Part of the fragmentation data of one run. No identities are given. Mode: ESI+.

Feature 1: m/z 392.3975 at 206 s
| Ion m/z | I [%] |
| ----- | ----- |
| 183.150 | 100 |
| 295.165 | 22 |
| 211.145 | 15 |
| 184.152 | 12 |
| 182.081 | 7 |
| 296.166 | 4 |

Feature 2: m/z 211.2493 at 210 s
| Ion m/z | I [%] |
| ----- | ----- |
| 183.150 | 100 |
| 154.075 | 71 |
| 194.118 | 23 |
| 155.156 | 13 |
| 166.122 | 12 |
| 193.132 | 11 |

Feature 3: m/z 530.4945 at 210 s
| Ion m/z | I [%] |
| ----- | ----- |
| 255.145 | 100 |
| 272.173 | 17 |
| 256.148 | 16 |
| 175.119 | 14 |
| 231.113 | 13 |
| 232.116 | 5 |
| 244.131 | 5 |
| 488.251 | 5 |
| 211.146 | 5 |
| 213.125 | 5 |
| 158.093 | 5 |
| 449.227 | 4 |
| 257.151 | 4 |
| 230.150 | 4 |

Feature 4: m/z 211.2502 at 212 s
| Ion m/z | I [%] |
| ----- | ----- |
| 183.149 | 100 |
| 154.075 | 58 |
| 155.154 | 26 |
| 155.080 | 11 |
| 194.117 | 11 |
| 209.130 | 11 |
| 166.124 | 7 |
| 184.152 | 6 |
| 153.066 | 6 |

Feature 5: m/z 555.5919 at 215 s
| Ion m/z | I [%] |
| ----- | ----- |
| 244.129 | 100 |
| 213.160 | 23 |
| 245.132 | 12 |
| 343.196 | 10 |
| 185.165 | 8 |
| 227.102 | 4 |

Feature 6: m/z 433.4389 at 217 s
| Ion m/z | I [%] |
| ----- | ----- |
| 173.092 | 100 |
| 233.165 | 49 |
| 320.159 | 22 |
| 234.168 | 10 |
| 321.163 | 8 |
| 278.178 | 7 |
| 261.159 | 7 |
| 174.095 | 6 |
| 331.179 | 6 |
| 245.128 | 5 |
| 318.197 | 5 |
| 392.693 | 5 |
| 279.170 | 4 |
| 405.216 | 4 |

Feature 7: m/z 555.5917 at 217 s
| Ion m/z | I [%] |
| ----- | ----- |
| 244.129 | 100 |
| 213.159 | 29 |
| 329.181 | 21 |
| 245.132 | 16 |
| 185.166 | 12 |
| 343.197 | 11 |
| 214.163 | 9 |
| 197.128 | 8 |
| 227.102 | 7 |
| 330.184 | 6 |
| 169.134 | 5 |
| 232.128 | 5 |
| 198.128 | 5 |
| 312.227 | 5 |

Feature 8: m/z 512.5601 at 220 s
| Ion m/z | I [%] |
| ----- | ----- |
| 213.123 | 100 |
| 271.176 | 67 |
| 211.144 | 66 |
| 197.130 | 41 |
| 270.146 | 35 |
| 175.119 | 25 |
| 510.287 | 21 |

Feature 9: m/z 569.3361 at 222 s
| Ion m/z | I [%] |
| ----- | ----- |
| 255.145 | 100 |
| 270.124 | 22 |
| 211.145 | 18 |
| 356.066 | 16 |
| 272.171 | 15 |
| 256.149 | 14 |
| 264.056 | 10 |
| 569.334 | 10 |
| 175.120 | 10 |
| 253.999 | 9 |
| 213.122 | 8 |
| 230.150 | 7 |
| 212.141 | 6 |
| 282.067 | 6 |

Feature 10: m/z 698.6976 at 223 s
| Ion m/z | I [%] |
| ----- | ----- |
| 255.145 | 100 |
| 458.251 | 35 |
| 272.171 | 24 |
| 441.225 | 17 |
| 256.147 | 17 |
| 159.094 | 11 |
| 459.255 | 11 |
| 569.284 | 9 |
| 656.302 | 8 |
| 175.119 | 8 |
| 230.150 | 6 |
| 212.140 | 6 |
| 427.161 | 5 |
| 379.216 | 5 |

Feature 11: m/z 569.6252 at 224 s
| Ion m/z | I [%] |
| ----- | ----- |
| 255.145 | 100 |
| 270.123 | 15 |
| 256.147 | 14 |
| 272.172 | 13 |
| 175.120 | 8 |
| 298.117 | 5 |
| 230.150 | 4 |
| 213.122 | 4 |

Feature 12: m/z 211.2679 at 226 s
| Ion m/z | I [%] |
| ----- | ----- |
| 183.150 | 100 |
| 209.128 | 38 |
| 194.120 | 37 |
| 154.075 | 32 |
| 184.151 | 16 |
| 167.127 | 11 |

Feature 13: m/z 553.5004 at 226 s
| Ion m/z | I [%] |
| ----- | ----- |
| 277.154 | 100 |
| 277.118 | 89 |
| 231.113 | 47 |
| 166.087 | 20 |
| 249.159 | 19 |
| 211.144 | 17 |
| 278.121 | 15 |
| 278.158 | 14 |
| 232.115 | 9 |
| 209.091 | 8 |
| 341.183 | 6 |
| 244.130 | 6 |
| 204.137 | 5 |
| 156.173 | 5 |

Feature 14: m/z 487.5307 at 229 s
| Ion m/z | I [%] |
| ----- | ----- |
| 211.144 | 100 |
| 277.155 | 50 |
| 277.118 | 19 |
| 320.160 | 18 |
| 212.146 | 18 |
| 231.113 | 17 |
| 249.159 | 16 |
| 261.144 | 15 |
| 229.117 | 15 |
| 201.122 | 14 |
| 217.136 | 13 |
| 485.315 | 11 |
| 279.169 | 10 |
| 278.158 | 9 |

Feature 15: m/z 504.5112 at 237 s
| Ion m/z | I [%] |
| ----- | ----- |
| 245.091 | 100 |
| 260.198 | 31 |
| 246.095 | 21 |
| 403.228 | 17 |
| 400.247 | 16 |
| 203.083 | 15 |
| 213.086 | 14 |
| 463.777 | 12 |
| 487.210 | 12 |
| 330.181 | 11 |
| 217.137 | 11 |
| 204.084 | 11 |
| 373.177 | 10 |
| 420.273 | 10 |

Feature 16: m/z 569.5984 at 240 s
| Ion m/z | I [%] |
| ----- | ----- |
| 244.129 | 100 |
| 245.131 | 16 |
| 227.176 | 11 |
| 205.098 | 9 |
| 199.180 | 8 |
| 324.152 | 6 |
| 343.198 | 5 |
| 340.184 | 5 |
| 422.240 | 5 |
| 246.140 | 4 |

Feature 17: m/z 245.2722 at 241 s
| Ion m/z | I [%] |
| ----- | ----- |
| 217.134 | 100 |
| 154.075 | 79 |
| 172.113 | 45 |
| 218.137 | 16 |
| 173.117 | 11 |
| 200.107 | 11 |
| 189.139 | 11 |
| 228.103 | 7 |
| 229.105 | 7 |
| 197.128 | 6 |
| 190.141 | 6 |

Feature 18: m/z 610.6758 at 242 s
| Ion m/z | I [%] |
| ----- | ----- |
| 253.130 | 100 |
| 235.119 | 25 |
| 254.133 | 23 |
| 352.198 | 6 |

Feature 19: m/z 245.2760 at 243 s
| Ion m/z | I [%] |
| ----- | ----- |
| 154.075 | 100 |
| 217.134 | 55 |
| 172.112 | 48 |
| 200.106 | 13 |
| 218.137 | 12 |
| 173.116 | 10 |
| 228.100 | 8 |
| 153.066 | 8 |
| 155.078 | 6 |

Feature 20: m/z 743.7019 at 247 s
| Ion m/z | I [%] |
| ----- | ----- |
| 479.237 | 100 |
| 237.135 | 87 |
| 462.207 | 68 |
| 308.207 | 63 |
| 550.314 | 62 |
| 501.283 | 47 |
| 596.315 | 43 |
| 336.204 | 41 |
| 445.176 | 39 |
| 518.305 | 38 |
| 741.381 | 37 |
| 740.378 | 37 |

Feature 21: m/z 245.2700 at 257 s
| Ion m/z | I [%] |
| ----- | ----- |
| 154.075 | 100 |
| 217.134 | 97 |
| 172.114 | 56 |
| 218.137 | 19 |
| 153.068 | 17 |
| 199.123 | 16 |
| 189.138 | 10 |
| 155.079 | 9 |
| 173.115 | 9 |
| 228.100 | 9 |

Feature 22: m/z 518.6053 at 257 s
| Ion m/z | I [%] |
| ----- | ----- |
| 260.197 | 100 |
| 231.113 | 78 |
| 259.107 | 22 |
| 232.115 | 14 |
| 242.188 | 13 |
| 147.114 | 12 |
| 407.266 | 12 |
| 261.200 | 11 |
| 233.163 | 7 |
| 243.171 | 6 |
| 344.197 | 6 |
| 372.191 | 5 |
| 408.268 | 5 |
| 417.249 | 5 |

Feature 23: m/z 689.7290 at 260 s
| Ion m/z | I [%] |
| ----- | ----- |
| 439.266 | 100 |
| 467.261 | 87 |
| 354.177 | 87 |
| 586.332 | 34 |
| 614.329 | 34 |
| 468.264 | 21 |
| 440.268 | 21 |
| 336.167 | 20 |
| 355.180 | 20 |
| 297.155 | 16 |
| 587.337 | 16 |
| 615.329 | 12 |
| 501.245 | 11 |
| 444.223 | 10 |

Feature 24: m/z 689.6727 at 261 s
| Ion m/z | I [%] |
| ----- | ----- |
| 354.177 | 100 |
| 467.260 | 95 |
| 439.266 | 80 |
| 586.333 | 36 |
| 614.329 | 29 |
| 440.266 | 26 |
| 501.246 | 22 |
| 387.716 | 19 |
| 336.165 | 17 |
| 468.262 | 16 |
| 297.159 | 16 |
| 441.272 | 15 |
| 687.361 | 15 |
| 686.358 | 13 |

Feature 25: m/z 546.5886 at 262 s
| Ion m/z | I [%] |
| ----- | ----- |
| 271.176 | 100 |
| 213.122 | 63 |
| 175.119 | 61 |
| 231.112 | 61 |
| 305.161 | 39 |
| 246.122 | 33 |
| 227.175 | 29 |
| 288.205 | 26 |
| 232.116 | 25 |
| 270.181 | 25 |
| 261.155 | 24 |
| 272.179 | 24 |

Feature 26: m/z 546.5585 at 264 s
| Ion m/z | I [%] |
| ----- | ----- |
| 261.160 | 100 |
| 271.177 | 65 |
| 289.155 | 50 |
| 260.160 | 47 |
| 233.167 | 44 |
| 175.119 | 39 |
| 231.113 | 35 |
| 541.810 | 35 |
| 215.136 | 30 |
| 213.123 | 27 |
| 311.141 | 26 |
| 259.112 | 25 |
| 504.283 | 25 |
| 263.098 | 23 |

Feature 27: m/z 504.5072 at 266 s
| Ion m/z | I [%] |
| ----- | ----- |
| 245.093 | 100 |
| 260.196 | 28 |
| 173.092 | 22 |
| 203.082 | 18 |
| 320.160 | 17 |
| 330.179 | 16 |
| 246.095 | 13 |
| 185.129 | 12 |
| 227.175 | 10 |
| 286.138 | 9 |
| 211.143 | 9 |
| 175.086 | 8 |
| 358.174 | 6 |
| 157.133 | 6 |

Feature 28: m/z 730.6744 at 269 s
| Ion m/z | I [%] |
| ----- | ----- |
| 237.135 | 100 |
| 583.320 | 85 |
| 501.281 | 51 |
| 504.280 | 49 |
| 244.129 | 43 |
| 336.200 | 39 |
| 238.137 | 38 |
| 537.302 | 37 |
| 284.195 | 36 |
| 686.355 | 36 |
| 466.241 | 35 |
| 687.362 | 35 |
| 584.314 | 33 |
| 502.277 | 33 |

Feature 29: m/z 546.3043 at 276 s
| Ion m/z | I [%] |
| ----- | ----- |
| 546.303 | 100 |
| 433.218 | 21 |
| 251.114 | 11 |
| 213.122 | 11 |
| 268.140 | 9 |
| 279.171 | 8 |
| 305.161 | 8 |
| 286.152 | 7 |
| 228.133 | 7 |
| 185.166 | 6 |
| 175.120 | 6 |
| 301.193 | 6 |
| 200.138 | 6 |
| 434.221 | 6 |

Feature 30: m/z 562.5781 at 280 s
| Ion m/z | I [%] |
| ----- | ----- |
| 187.108 | 100 |
| 229.118 | 28 |
| 334.175 | 27 |
| 245.128 | 13 |
| 201.123 | 11 |
| 188.112 | 10 |
| 217.135 | 8 |
| 277.155 | 7 |
| 427.228 | 6 |
| 388.151 | 6 |
| 335.179 | 5 |
| 350.171 | 5 |
| 358.177 | 5 |
| 263.138 | 5 |

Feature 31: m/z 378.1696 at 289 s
| Ion m/z | I [%] |
| ----- | ----- |
| 185.166 | 100 |
| 265.155 | 24 |
| 213.160 | 22 |
| 235.106 | 18 |
| 166.087 | 16 |
| 186.168 | 14 |
| 279.169 | 11 |
| 233.163 | 8 |
| 266.157 | 7 |
| 214.163 | 5 |

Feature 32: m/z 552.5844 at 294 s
| Ion m/z | I [%] |
| ----- | ----- |
| 240.134 | 100 |
| 387.203 | 69 |
| 369.192 | 44 |
| 313.154 | 32 |
| 359.208 | 28 |
| 388.205 | 19 |
| 322.155 | 19 |
| 304.165 | 19 |
| 222.123 | 16 |
| 241.137 | 12 |
| 350.150 | 10 |
| 370.198 | 10 |
| 244.128 | 8 |
| 231.147 | 8 |

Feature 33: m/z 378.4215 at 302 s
| Ion m/z | I [%] |
| ----- | ----- |
| 219.149 | 100 |
| 231.170 | 25 |
| 220.151 | 12 |
| 247.143 | 6 |
| 232.173 | 5 |

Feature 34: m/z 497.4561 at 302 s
| Ion m/z | I [%] |
| ----- | ----- |
| 217.133 | 100 |
| 245.128 | 41 |
| 253.117 | 37 |
| 235.108 | 22 |
| 332.161 | 19 |
| 218.137 | 17 |
| 400.185 | 10 |
| 333.167 | 8 |
| 350.171 | 8 |
| 382.174 | 7 |
| 314.147 | 7 |
| 246.131 | 7 |
| 254.121 | 7 |
| 183.150 | 7 |

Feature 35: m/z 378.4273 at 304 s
| Ion m/z | I [%] |
| ----- | ----- |
| 219.149 | 100 |
| 220.152 | 33 |
| 231.169 | 26 |
| 247.145 | 13 |
| 162.092 | 8 |
| 360.206 | 7 |
| 217.137 | 7 |
| 358.270 | 7 |
| 265.118 | 6 |
| 201.125 | 5 |

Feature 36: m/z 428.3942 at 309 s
| Ion m/z | I [%] |
| ----- | ----- |
| 235.108 | 100 |
| 236.112 | 28 |
| 218.080 | 12 |
| 313.153 | 9 |
| 189.103 | 8 |
| 263.101 | 7 |
| 199.182 | 6 |
| 217.097 | 6 |
| 197.130 | 6 |
| 176.070 | 5 |
| 237.121 | 4 |

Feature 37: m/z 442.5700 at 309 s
| Ion m/z | I [%] |
| ----- | ----- |
| 283.144 | 100 |
| 295.165 | 32 |
| 284.148 | 23 |
| 311.140 | 12 |
| 296.167 | 11 |
| 213.161 | 10 |
| 283.117 | 9 |
| 185.167 | 8 |
| 249.160 | 8 |
| 285.134 | 8 |
| 382.188 | 7 |
| 201.124 | 6 |
| 235.107 | 6 |
| 279.140 | 5 |

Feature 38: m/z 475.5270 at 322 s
| Ion m/z | I [%] |
| ----- | ----- |
| 229.155 | 100 |
| 219.149 | 26 |
| 247.145 | 16 |
| 230.158 | 12 |
| 283.144 | 10 |
| 376.221 | 7 |
| 217.134 | 6 |
| 213.160 | 6 |
| 263.142 | 6 |
| 183.148 | 5 |
| 279.171 | 4 |
| 215.137 | 4 |
| 313.157 | 4 |
| 245.130 | 4 |

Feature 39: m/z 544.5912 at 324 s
| Ion m/z | I [%] |
| ----- | ----- |
| 173.093 | 100 |
| 320.160 | 36 |
| 197.127 | 17 |
| 174.096 | 11 |
| 217.134 | 8 |
| 245.129 | 8 |
| 321.164 | 6 |
| 494.905 | 6 |
| 475.291 | 6 |
| 372.191 | 5 |
| 495.235 | 5 |
| 225.122 | 5 |
| 258.158 | 5 |
| 283.144 | 4 |

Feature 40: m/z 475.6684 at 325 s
| Ion m/z | I [%] |
| ----- | ----- |
| 229.155 | 100 |
| 219.149 | 26 |
| 230.158 | 16 |
| 247.144 | 9 |
| 217.134 | 8 |
| 283.144 | 8 |
| 245.129 | 7 |
| 376.223 | 7 |

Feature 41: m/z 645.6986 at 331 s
| Ion m/z | I [%] |
| ----- | ----- |
| 247.144 | 100 |
| 346.212 | 86 |
| 187.108 | 21 |
| 219.148 | 20 |
| 347.214 | 17 |
| 248.148 | 14 |
| 300.190 | 12 |
| 459.295 | 11 |
| 431.301 | 10 |
| 360.229 | 7 |
| 348.218 | 5 |
| 301.191 | 5 |
| 185.164 | 4 |
| 643.353 | 4 |

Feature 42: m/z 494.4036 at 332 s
| Ion m/z | I [%] |
| ----- | ----- |
| 235.107 | 100 |
| 263.102 | 61 |
| 217.134 | 26 |
| 231.169 | 23 |
| 236.110 | 14 |
| 264.104 | 12 |
| 245.128 | 10 |
| 187.142 | 8 |
| 215.139 | 7 |
| 332.164 | 6 |
| 253.118 | 6 |
| 346.215 | 6 |
| 267.152 | 5 |
| 261.157 | 5 |

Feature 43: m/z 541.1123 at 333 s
| Ion m/z | I [%] |
| ----- | ----- |
| 249.159 | 100 |
| 277.154 | 70 |
| 265.155 | 32 |
| 245.127 | 22 |
| 250.165 | 19 |
| 295.165 | 15 |
| 217.134 | 13 |
| 278.157 | 13 |
| 266.158 | 11 |
| 512.560 | 10 |
| 283.142 | 10 |
| 376.224 | 9 |
| 185.164 | 9 |
| 213.160 | 8 |

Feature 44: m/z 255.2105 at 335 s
| Ion m/z | I [%] |
| ----- | ----- |
| 199.075 | 100 |
| 227.070 | 81 |
| 237.055 | 40 |
| 181.064 | 26 |
| 200.079 | 13 |
| 209.059 | 12 |
| 171.081 | 8 |
| 238.057 | 7 |
| 228.073 | 7 |
| 197.059 | 7 |
| 181.918 | 5 |
| 210.065 | 5 |

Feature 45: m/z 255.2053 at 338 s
| Ion m/z | I [%] |
| ----- | ----- |
| 199.075 | 100 |
| 227.070 | 65 |
| 237.053 | 27 |
| 181.065 | 18 |
| 200.079 | 14 |
| 210.066 | 13 |
| 185.061 | 7 |
| 184.055 | 7 |

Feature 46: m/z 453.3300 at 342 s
| Ion m/z | I [%] |
| ----- | ----- |
| 229.154 | 100 |
| 230.158 | 16 |
| 197.128 | 12 |
| 211.143 | 7 |
| 258.160 | 6 |
| 251.157 | 6 |
| 342.236 | 5 |
| 279.206 | 5 |
| 241.135 | 4 |
| 279.150 | 4 |

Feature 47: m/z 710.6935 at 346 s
| Ion m/z | I [%] |
| ----- | ----- |
| 464.286 | 100 |
| 492.281 | 68 |
| 379.197 | 51 |
| 465.289 | 30 |
| 351.201 | 26 |
| 591.348 | 23 |
| 493.283 | 20 |
| 563.353 | 16 |
| 240.171 | 14 |
| 380.199 | 10 |
| 268.165 | 10 |
| 692.393 | 8 |
| 429.269 | 8 |
| 367.232 | 8 |

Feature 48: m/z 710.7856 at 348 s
| Ion m/z | I [%] |
| ----- | ----- |
| 464.286 | 100 |
| 492.281 | 72 |
| 379.197 | 52 |
| 465.289 | 30 |
| 351.202 | 27 |
| 591.348 | 22 |
| 563.353 | 18 |
| 493.284 | 17 |
| 380.201 | 12 |
| 240.170 | 10 |
| 352.205 | 9 |
| 268.165 | 9 |
| 592.352 | 7 |
| 564.356 | 6 |

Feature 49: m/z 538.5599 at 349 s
| Ion m/z | I [%] |
| ----- | ----- |
| 328.223 | 100 |
| 308.160 | 54 |
| 197.128 | 52 |
| 169.134 | 31 |
| 329.225 | 22 |
| 231.170 | 20 |
| 379.233 | 16 |
| 464.286 | 12 |
| 492.281 | 10 |
| 309.163 | 10 |
| 183.113 | 9 |
| 407.229 | 8 |
| 211.108 | 7 |
| 198.133 | 6 |

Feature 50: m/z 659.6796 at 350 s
| Ion m/z | I [%] |
| ----- | ----- |
| 360.228 | 100 |
| 261.160 | 99 |
| 361.231 | 22 |
| 187.108 | 21 |
| 262.162 | 19 |
| 233.165 | 17 |
| 473.311 | 13 |
| 300.191 | 11 |
| 445.316 | 10 |
| 234.168 | 5 |
| 315.204 | 5 |
| 474.314 | 4 |

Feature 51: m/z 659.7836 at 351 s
| Ion m/z | I [%] |
| ----- | ----- |
| 261.159 | 100 |
| 360.228 | 82 |
| 361.230 | 22 |
| 262.163 | 20 |
| 233.165 | 18 |
| 473.311 | 11 |
| 187.108 | 11 |
| 300.191 | 10 |
| 445.316 | 8 |
| 234.168 | 5 |

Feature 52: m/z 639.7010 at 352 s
| Ion m/z | I [%] |
| ----- | ----- |
| 427.290 | 100 |
| 296.196 | 69 |
| 197.129 | 52 |
| 428.293 | 29 |
| 231.169 | 28 |
| 409.280 | 21 |
| 508.347 | 14 |
| 213.161 | 12 |
| 297.199 | 12 |
| 169.132 | 12 |
| 198.131 | 11 |
| 310.212 | 8 |
| 185.165 | 8 |
| 199.145 | 6 |

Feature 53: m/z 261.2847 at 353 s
| Ion m/z | I [%] |
| ----- | ----- |
| 188.144 | 100 |
| 216.139 | 37 |
| 170.105 | 24 |
| 233.165 | 21 |
| 189.148 | 8 |
| 217.142 | 6 |

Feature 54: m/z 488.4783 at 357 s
| Ion m/z | I [%] |
| ----- | ----- |
| 409.234 | 100 |
| 391.224 | 90 |
| 237.221 | 60 |
| 309.146 | 58 |
| 323.161 | 48 |
| 327.157 | 40 |
| 219.211 | 28 |
| 311.257 | 28 |
| 410.237 | 26 |
| 392.227 | 24 |
| 255.232 | 18 |
| 229.153 | 16 |
| 357.166 | 16 |
| 173.020 | 15 |

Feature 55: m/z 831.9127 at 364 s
| Ion m/z | I [%] |
| ----- | ----- |
| 475.254 | 100 |
| 376.186 | 98 |
| 244.129 | 42 |
| 588.338 | 42 |
| 476.257 | 28 |
| 377.190 | 25 |
| 229.119 | 17 |
| 357.212 | 14 |
| 589.340 | 13 |
| 447.259 | 10 |
| 247.144 | 7 |
| 477.262 | 6 |
| 560.342 | 5 |
| 219.149 | 5 |

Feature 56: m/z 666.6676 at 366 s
| Ion m/z | I [%] |
| ----- | ----- |
| 229.155 | 100 |
| 325.150 | 58 |
| 506.221 | 34 |
| 506.888 | 33 |
| 297.155 | 29 |
| 506.557 | 27 |
| 507.220 | 21 |
| 438.233 | 15 |
| 410.237 | 14 |
| 230.158 | 10 |
| 326.153 | 10 |
| 507.554 | 8 |
| 507.888 | 6 |
| 298.157 | 6 |

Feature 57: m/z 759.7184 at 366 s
| Ion m/z | I [%] |
| ----- | ----- |
| 750.322 | 100 |
| 750.820 | 98 |
| 751.320 | 92 |
| 230.114 | 74 |
| 555.313 | 68 |
| 749.819 | 67 |
| 309.144 | 52 |
| 212.103 | 49 |
| 638.352 | 48 |
| 425.285 | 47 |
| 741.812 | 47 |
| 741.309 | 40 |
| 751.815 | 36 |
| 742.315 | 30 |

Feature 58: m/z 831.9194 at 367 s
| Ion m/z | I [%] |
| ----- | ----- |
| 475.254 | 100 |
| 376.186 | 69 |
| 244.129 | 34 |
| 476.256 | 27 |
| 588.337 | 26 |
| 229.117 | 24 |
| 758.826 | 21 |
| 759.323 | 19 |
| 377.190 | 18 |
| 759.826 | 17 |
| 760.325 | 15 |
| 357.212 | 14 |
| 751.318 | 13 |
| 589.340 | 12 |

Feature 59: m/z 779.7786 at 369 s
| Ion m/z | I [%] |
| ----- | ----- |
| 244.129 | 100 |
| 437.275 | 50 |
| 338.207 | 31 |
| 438.277 | 23 |
| 536.344 | 20 |
| 409.278 | 20 |
| 343.195 | 19 |
| 245.131 | 16 |
| 777.373 | 11 |
| 410.284 | 9 |
| 759.340 | 8 |
| 508.347 | 8 |
| 537.347 | 7 |
| 339.207 | 6 |

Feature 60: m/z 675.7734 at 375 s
| Ion m/z | I [%] |
| ----- | ----- |
| 300.191 | 100 |
| 447.259 | 20 |
| 301.195 | 18 |
| 169.097 | 11 |
| 376.185 | 10 |
| 229.118 | 8 |
| 245.128 | 7 |
| 448.263 | 7 |
| 473.239 | 6 |
| 544.273 | 6 |
| 203.138 | 6 |
| 388.149 | 5 |
| 217.133 | 5 |
| 326.171 | 4 |

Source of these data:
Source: Sorangium cellulosum
Instrument: maXis 4G
Preparation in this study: Culture extracts (pools of three biological replicates) and medium blank extracts; LC-MS on maXis 4G qTOF, auto-MS2 versus SPL-MS2 acquisition.
Method: auto-MS2
Medium: M medium
Strain: So ce38
Extract: culture extract
Project: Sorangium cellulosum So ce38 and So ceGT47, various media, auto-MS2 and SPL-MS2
